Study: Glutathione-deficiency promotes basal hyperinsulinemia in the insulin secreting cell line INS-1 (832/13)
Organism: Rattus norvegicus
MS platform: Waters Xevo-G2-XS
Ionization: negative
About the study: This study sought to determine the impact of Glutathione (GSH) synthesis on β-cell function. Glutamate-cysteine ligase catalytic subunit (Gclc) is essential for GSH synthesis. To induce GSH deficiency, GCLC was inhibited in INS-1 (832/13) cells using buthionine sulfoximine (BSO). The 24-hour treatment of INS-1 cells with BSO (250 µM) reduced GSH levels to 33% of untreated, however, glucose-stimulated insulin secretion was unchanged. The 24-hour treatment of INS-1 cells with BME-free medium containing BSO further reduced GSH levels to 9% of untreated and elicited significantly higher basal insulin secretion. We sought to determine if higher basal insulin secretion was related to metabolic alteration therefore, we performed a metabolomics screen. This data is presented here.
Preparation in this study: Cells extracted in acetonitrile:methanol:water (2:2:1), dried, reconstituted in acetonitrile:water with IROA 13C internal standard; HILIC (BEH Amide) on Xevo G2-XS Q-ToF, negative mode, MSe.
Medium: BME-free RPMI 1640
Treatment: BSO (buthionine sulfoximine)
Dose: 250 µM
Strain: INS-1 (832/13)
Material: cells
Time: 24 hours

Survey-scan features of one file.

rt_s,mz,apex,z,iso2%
41,263.023,1.3e4,-,-
41,349.145,1.0e4,-,-
41,537.257,9.6e3,-,-
41,371.188,7.3e3,-,-
42,763.459,6.7e4,-,-
42,770.013,6.1e4,-,-
42,729.473,5.7e4,1,-
42,747.286,5.5e4,-,-
42,773.162,5.5e4,2,-
42,743.985,5.0e4,-,-
42,775.177,4.5e4,-,-
42,753.472,2.2e4,1,-
42,741.744,1.9e4,-,-
42,737.437,1.4e4,-,-
42,491.275,1.1e4,-,-
42,223.170,1.1e4,-,-
42,290.126,5.7e3,-,-
42,357.150,7.7e4,1,-
42,661.519,7.1e4,1,26
42,234.064,4.7e4,-,-
42,713.443,3.2e4,1,-
42,364.178,2.6e4,-,-
42,689.440,2.0e4,-,-
42,343.157,1.9e4,-,-
42,278.182,1.8e4,-,-
42,677.547,1.7e4,1,-
42,462.323,1.4e4,-,-
42,490.356,1.1e4,-,-
42,703.456,1.0e4,-,-
42,210.062,1.0e4,-,-
42,377.201,8.8e3,-,-
42,691.456,5.6e4,1,-
42,675.536,5.0e4,1,-
42,415.221,2.5e4,-,-
42,341.269,2.1e4,-,-
42,197.154,1.8e4,-,-
42,360.146,1.7e4,-,-
42,516.306,1.6e4,-,-
42,463.228,1.5e4,-,-
42,411.290,1.3e4,-,-
42,355.285,1.3e4,-,-
42,373.142,1.2e4,-,-
42,122.974,5.7e3,-,-
43,391.225,6.7e4,-,-
43,400.179,6.2e4,1,-
43,417.239,4.4e4,-,-
43,597.291,3.8e4,-,-
43,313.236,3.5e4,-,-
43,351.181,1.8e4,-,-
43,599.305,1.4e4,-,-
43,381.231,1.0e4,-,-
43,761.528,8.2e4,-,-
43,209.129,5.4e4,-,-
43,323.219,3.1e4,-,-
43,402.299,3.1e4,-,-
43,319.226,2.5e4,-,-
43,433.332,2.2e4,-,-
43,396.348,1.9e4,-,-
43,719.759,1.8e4,-,-
43,705.471,1.7e4,-,-
43,183.137,1.1e4,-,-
43,482.293,7.4e4,-,-
43,693.466,5.1e4,-,-
43,447.290,5.1e4,-,-
43,305.188,4.7e4,-,-
43,192.115,4.3e4,-,-
43,511.182,3.5e4,-,-
43,195.112,3.4e4,-,-
43,181.993,1.7e4,-,-
43,428.313,1.5e4,-,-
43,207.138,1.4e4,-,-
43,460.276,8.2e3,-,-
44,638.857,8.2e4,2,-
44,287.038,8.0e4,-,-
44,184.000,7.0e4,-,-
44,262.094,6.6e4,-,-
44,315.253,6.0e4,-,-
44,390.264,5.8e4,-,-
44,356.279,5.0e4,-,-
44,256.086,4.1e4,-,-
44,543.416,3.7e4,-,-
44,434.210,3.5e4,-,-
44,938.688,3.5e4,-,-
44,187.132,3.4e4,-,-
44,177.091,3.4e4,-,-
44,570.442,3.1e4,-,-
44,370.296,2.9e4,-,-
44,946.653,2.9e4,-,-
44,1002.716,2.7e4,-,-
44,414.263,2.6e4,-,-
44,439.339,2.5e4,-,-
44,384.310,2.5e4,-,-
44,338.268,2.4e4,-,-
44,427.321,2.3e4,-,-
44,964.701,2.3e4,-,-
44,247.071,2.2e4,-,-
44,406.261,2.2e4,-,-
44,962.682,1.8e4,-,-
44,393.241,1.7e4,-,-
44,360.252,1.6e4,-,-
44,357.277,1.3e4,-,-
44,314.242,1.2e4,-,-
44,880.606,8.0e4,-,-
44,922.657,7.8e4,1,-
44,872.636,5.6e4,1,-
44,342.263,5.0e4,-,-
44,898.655,4.4e4,1,-
44,627.863,4.1e4,-,-
44,626.861,4.0e4,-,-
44,896.632,3.5e4,-,-
44,180.064,3.4e4,-,-
44,613.852,3.0e4,2,-
44,904.607,3.0e4,1,-
44,882.621,2.2e4,-,-
44,918.625,1.9e4,-,-
44,921.635,1.6e4,-,-
44,749.028,1.6e4,-,-
44,915.694,1.3e4,-,-
44,533.285,1.3e4,-,-
44,706.480,1.0e4,-,-
44,707.483,8.0e3,-,-
44,890.591,7.8e4,1,-
44,894.619,6.4e4,1,-
44,303.231,5.7e4,1,-
44,813.541,4.2e4,-,-
44,509.287,4.0e4,-,-
44,327.231,3.9e4,-,-
44,808.578,3.3e4,-,-
44,694.477,2.8e4,-,-
44,436.287,2.2e4,-,-
44,858.617,1.8e4,-,-
44,478.289,1.1e4,-,-
44,706.471,8.7e3,-,-
45,790.828,8.4e4,-,-
45,756.554,7.1e4,1,-
45,697.482,7.0e4,-,-
45,788.809,6.8e4,-,-
45,746.794,6.6e4,-,-
45,710.476,6.3e4,1,-
45,753.534,5.9e4,-,-
45,695.467,4.5e4,-,-
45,727.521,3.2e4,-,-
45,708.493,2.8e4,-,-
45,685.478,2.2e4,-,-
45,670.459,2.1e4,-,-
45,765.032,1.4e4,-,-
45,445.272,1.3e4,-,-
45,659.459,1.3e4,-,-
45,728.524,8.2e4,1,-
45,698.490,6.4e4,-,-
45,702.507,5.7e4,1,-
45,754.535,4.7e4,1,-
45,738.780,3.4e4,-,-
45,704.464,1.9e4,-,-
45,657.446,9.1e3,-,-
45,645.447,4.7e4,-,-
45,716.796,1.5e4,-,-
45,888.580,1.3e4,-,-
45,658.444,7.8e3,-,-
45,776.829,6.0e3,-,-
45,96.958,5.7e3,-,-
45,619.427,5.1e3,-,-
45,643.432,2.2e4,1,-
45,660.461,2.0e4,1,-
45,480.307,1.1e4,-,-
45,676.491,1.0e4,-,-
45,617.416,9.4e3,-,-
45,986.773,5.0e3,-,-
46,662.476,2.3e4,1,-
46,253.217,1.6e4,1,-
46,129.090,1.1e4,-,-
46,889.585,6.9e3,-,-
46,76.968,2.8e4,-,-
47,242.104,4.9e3,-,-
47,381.234,6.3e3,-,-
48,280.235,5.4e3,-,-
48,247.039,5.6e3,-,-
49,143.228,4.8e4,-,-
49,253.217,1.3e4,-,-
49,327.182,9.6e3,-,-
49,1062.813,5.8e3,-,-
49,381.230,5.8e3,-,-
49,949.682,1.3e4,-,-
49,1036.799,5.8e3,-,-
49,310.209,5.0e3,-,-
50,337.204,7.8e3,-,-
50,171.137,4.5e4,1,-
50,297.152,1.6e4,-,-
50,340.203,1.0e4,-,-
50,1064.829,6.1e3,1,-
51,256.237,4.4e4,1,-
51,158.060,9.1e3,-,-
51,167.979,6.4e3,-,-
51,241.216,5.2e3,-,-
51,847.582,1.1e4,-,-
52,256.962,1.4e4,-,-
52,661.521,7.3e3,-,-
52,268.098,5.5e3,-,-
52,795.550,5.1e4,-,-
52,821.546,3.7e4,1,-
53,229.038,5.2e3,-,-
53,135.970,5.0e3,-,-
53,232.925,2.3e4,-,-
53,323.219,1.2e4,1,-
53,938.691,1.2e4,1,40
53,964.701,7.6e3,1,-
53,239.125,6.2e3,-,-
53,888.668,5.7e3,1,-
53,942.718,5.3e3,1,-
53,966.715,5.0e3,1,-
53,916.701,5.1e3,1,-
54,312.171,9.6e3,-,-
54,269.246,8.9e3,-,-
55,178.982,5.0e3,-,-
55,282.251,1.6e4,-,-
55,237.090,8.1e3,-,-
55,675.535,5.5e3,1,-
55,116.927,3.4e4,1,-
55,148.039,3.3e4,-,-
55,796.579,1.7e4,-,-
56,734.504,6.6e3,-,-
56,295.263,1.6e4,-,-
57,211.094,3.4e4,-,-
57,225.111,3.2e4,-,-
57,976.702,2.0e4,1,-
57,686.475,9.2e3,-,-
57,848.635,8.2e3,-,-
57,975.687,7.8e3,-,-
57,185.011,6.6e3,-,-
57,349.168,6.5e3,1,-
57,449.359,5.6e3,1,-
57,928.702,8.5e4,1,17
57,874.654,7.3e4,1,-
57,952.700,7.2e4,1,20
57,143.382,5.9e4,-,-
57,948.671,5.0e4,1,-
57,922.656,2.4e4,1,-
57,898.654,1.6e4,1,-
57,143.900,1.5e4,-,-
57,974.687,1.4e4,1,-
57,978.717,1.3e4,1,31
57,475.301,8.6e3,-,-
57,759.517,6.5e3,-,-
57,888.669,5.4e3,1,-
57,873.643,7.9e3,-,-
57,914.688,5.8e3,1,-
58,421.329,1.1e4,1,-
58,897.638,5.4e3,-,-
59,140.984,1.2e4,-,-
59,249.077,8.5e3,-,-
59,255.084,8.4e3,-,-
60,862.485,1.8e4,1,-
60,860.481,1.5e4,1,-
60,886.494,1.2e4,1,107
60,440.196,1.1e4,1,-
60,822.579,7.8e3,-,-
60,227.198,5.2e3,-,-
61,890.593,1.2e4,-,-
61,833.604,6.8e3,-,-
61,871.607,5.8e3,-,-
61,185.117,5.1e3,-,-
62,823.561,5.2e4,-,-
62,849.572,2.8e4,-,-
62,848.556,1.3e4,-,-
63,250.112,3.7e4,1,6
63,249.080,8.5e3,-,-
63,872.629,7.5e3,-,-
63,269.249,7.4e3,-,-
63,129.091,1.8e4,-,-
63,847.590,1.1e4,-,-
63,922.644,5.2e3,-,-
64,165.055,1.0e4,-,-
64,813.549,7.9e3,-,-
65,249.077,8.6e3,-,-
65,236.104,4.4e4,-,-
65,221.153,3.0e4,1,-
65,220.146,8.9e3,-,-
66,771.572,5.3e4,-,-
66,895.633,4.9e3,-,-
66,779.556,7.4e3,-,-
67,753.528,6.0e3,-,-
67,836.480,1.4e4,1,-
67,810.464,1.3e4,1,-
68,135.048,2.8e4,-,-
68,309.171,6.4e3,-,-
69,107.035,8.8e3,-,-
69,167.106,5.7e3,-,-
69,696.471,5.2e3,-,-
69,822.559,7.2e3,-,-
69,194.012,2.3e4,1,-
69,232.922,2.1e4,-,-
69,552.322,1.1e4,-,-
69,781.553,5.8e3,-,-
69,635.127,5.5e3,1,-
70,356.047,5.8e4,-,-
70,434.025,1.8e4,1,15
70,343.089,1.1e4,-,-
70,593.170,1.1e4,-,-
70,255.084,6.2e3,-,-
70,580.352,6.0e3,-,-
70,398.095,2.3e4,1,-
70,265.146,1.1e4,-,-
70,742.815,4.8e3,-,-
71,332.058,2.1e4,1,36
71,357.049,9.5e3,-,-
71,298.079,6.6e3,-,-
71,358.047,5.2e3,-,-
71,345.154,1.4e4,-,-
71,269.249,6.8e3,-,-
72,872.635,9.9e3,1,-
72,412.166,7.5e3,-,-
72,115.074,3.9e4,1,-
73,129.054,1.2e4,-,-
73,248.970,1.6e4,-,-
74,171.101,4.4e4,1,-
74,1014.812,5.6e3,-,-
74,557.296,3.6e4,1,11
74,822.574,7.2e3,-,-
74,890.594,5.3e3,-,-
75,369.299,5.4e3,-,-
76,759.571,4.9e3,-,-
76,173.116,5.4e3,-,-
77,790.840,1.1e4,-,-
78,686.480,8.8e3,-,-
78,719.534,6.2e3,-,-
78,124.970,5.1e3,-,-
78,727.517,4.9e3,-,-
79,248.973,1.6e4,-,-
79,115.032,6.5e3,-,-
79,529.266,7.3e3,-,-
79,523.319,1.0e4,1,17
79,787.522,8.3e3,-,-
79,734.483,6.5e3,1,-
79,872.572,5.9e3,-,-
79,238.037,5.0e3,-,-
80,222.079,1.2e4,1,-
80,779.552,9.1e3,-,-
80,725.513,9.0e3,-,-
80,79.956,7.1e3,-,-
80,687.483,5.0e3,-,-
81,232.925,3.3e4,-,-
81,181.024,7.2e3,-,-
81,248.970,1.6e4,-,-
81,716.795,9.8e3,-,-
82,503.349,1.6e4,1,-
83,501.334,1.7e4,1,-
83,813.549,4.9e3,-,-
83,796.573,7.4e3,-,-
84,797.538,6.5e3,-,-
84,703.510,6.5e3,-,-
85,353.047,1.9e4,1,8
85,256.958,1.6e4,-,-
86,674.480,5.2e3,-,-
86,138.055,5.9e4,1,-
87,256.962,1.7e4,-,-
87,136.039,8.5e3,-,-
87,315.252,7.5e3,1,-
87,475.318,3.4e4,1,9
87,108.044,9.3e3,-,-
88,473.302,6.0e3,1,-
89,297.152,1.5e4,-,-
89,822.576,5.6e3,-,-
89,847.605,5.5e3,-,-
90,872.571,5.2e3,-,-
90,323.222,5.1e3,-,-
90,848.550,4.8e3,-,-
90,163.018,5.5e3,-,-
91,136.006,7.7e3,-,-
91,248.973,1.7e4,-,-
91,879.587,5.0e3,-,-
92,643.432,5.9e3,-,-
93,773.540,7.6e4,-,-
93,799.555,2.5e4,-,-
93,248.970,1.7e4,-,-
93,823.560,1.3e4,-,-
93,849.577,7.5e3,-,-
93,797.549,5.8e3,-,-
93,232.925,6.2e4,-,-
93,341.084,7.9e3,-,-
94,165.056,2.4e4,-,-
94,248.583,6.6e3,-,-
94,896.606,5.2e3,1,-
95,688.490,6.1e4,-,-
95,690.506,3.4e4,1,8
95,726.513,8.0e3,-,-
95,646.449,5.2e3,-,-
95,157.086,2.1e4,-,-
95,734.490,6.1e3,-,-
96,737.494,1.4e4,-,-
96,719.485,1.1e4,-,-
96,552.319,8.1e3,-,-
96,282.251,8.1e3,-,-
96,181.024,6.8e3,-,-
96,872.561,5.6e3,1,-
96,292.060,5.2e3,-,-
96,342.087,4.7e4,1,6
96,332.057,2.3e4,1,34
96,398.095,2.0e4,1,-
96,593.167,5.2e3,1,-
96,356.046,6.2e4,1,8
